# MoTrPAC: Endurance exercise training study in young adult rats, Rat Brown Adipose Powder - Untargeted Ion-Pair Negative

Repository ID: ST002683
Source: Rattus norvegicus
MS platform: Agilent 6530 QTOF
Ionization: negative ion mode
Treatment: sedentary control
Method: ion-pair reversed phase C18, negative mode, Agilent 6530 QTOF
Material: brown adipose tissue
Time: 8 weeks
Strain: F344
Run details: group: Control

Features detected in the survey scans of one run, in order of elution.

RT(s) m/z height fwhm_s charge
879 374.155 3.9e3 9 -
879 1155.162 3.5e3 11 1
879 293.172 3.4e3 7 -
879 979.458 3.4e3 5 1
879 1064.436 3.2e3 9 -
879 602.319 2.1e3 8 -
880 557.413 8.9e3 4 1
880 809.581 5.9e3 14 -
880 389.301 5.1e3 12 1
880 494.280 4.5e3 22 -
880 363.178 4.1e3 4 -
880 1075.966 2.8e3 6 -
880 554.441 2.8e3 4 -
880 141.012 2.3e3 33 -
880 1102.012 2.2e3 15 -
881 591.168 1.0e4 5 -
881 323.161 7.0e3 10 -
881 611.301 3.4e3 5 -
881 570.308 2.7e3 23 -
882 1000.285 6.8e3 8 1
882 280.153 3.9e3 7 -
882 580.327 3.2e3 5 -
882 810.570 2.9e3 19 -
882 1020.309 2.5e3 8 -
883 498.255 4.7e3 5 -
883 450.255 3.3e3 6 -
883 637.348 2.9e3 12 -
883 600.319 2.9e3 10 -
883 554.289 2.2e3 15 -
884 643.277 9.2e3 6 -
884 931.445 8.4e3 7 1
884 474.254 6.4e3 6 -
884 567.343 5.2e3 8 -
884 1038.403 4.7e3 7 1
884 576.319 3.1e3 7 -
884 555.292 2.7e3 6 -
885 959.181 1.1e4 4 -
885 701.279 8.5e3 4 1
885 485.270 4.3e3 4 -
885 954.429 4.2e3 9 1
885 62.987 2.2e3 34 -
885 541.305 2.1e3 6 -
885 493.328 2.1e3 12 -
886 790.247 9.1e3 7 -
888 130.945 9.0e3 16 -
888 434.237 5.4e3 5 -
888 896.339 4.2e3 4 -
888 401.898 4.1e3 9 -
888 741.809 3.2e3 9 -
888 489.366 3.1e3 6 -
889 557.427 7.4e3 8 1
889 920.027 4.2e3 12 1
889 666.098 3.3e3 12 -
889 1089.988 2.3e3 10 -
890 323.190 1.0e4 4 -
890 535.240 8.0e3 5 1
890 776.454 4.6e3 5 1
890 685.274 4.2e3 5 1
890 412.163 4.1e3 10 -
890 620.217 3.7e3 6 -
890 705.194 2.2e3 5 -
890 616.253 2.1e3 5 -
890 495.208 2.1e3 4 -
891 826.469 1.1e4 5 1
891 552.332 1.1e4 6 1
891 670.233 8.5e3 5 -
891 556.306 6.2e3 5 -
891 848.451 5.2e3 5 1
891 755.211 5.2e3 5 -
891 669.296 5.1e3 6 1
891 471.214 4.7e3 4 -
891 775.276 4.7e3 5 -
891 592.302 4.5e3 5 -
891 674.361 4.1e3 9 -
891 818.500 4.0e3 5 1
891 605.246 3.6e3 5 -
891 933.428 3.4e3 4 -
891 337.187 2.8e3 10 -
891 798.436 2.5e3 5 -
891 388.180 2.4e3 10 -
891 1000.305 2.2e3 9 -
892 557.385 8.8e3 4 1
892 976.306 7.7e3 7 1
892 592.251 6.5e3 5 -
892 652.379 4.2e3 9 -
892 833.464 3.7e3 4 -
892 378.157 3.4e3 4 -
892 1019.609 3.3e3 4 -
892 738.279 3.1e3 9 -
893 561.256 9.1e3 5 1
893 407.188 8.7e3 10 1
893 594.342 7.6e3 7 -
893 929.493 6.6e3 5 1
893 802.470 4.2e3 5 1
893 660.349 3.7e3 6 1
893 677.230 3.3e3 5 -
893 922.357 2.7e3 4 -
893 402.260 2.2e3 6 -
894 751.276 1.1e4 5 1
894 836.254 6.7e3 5 -
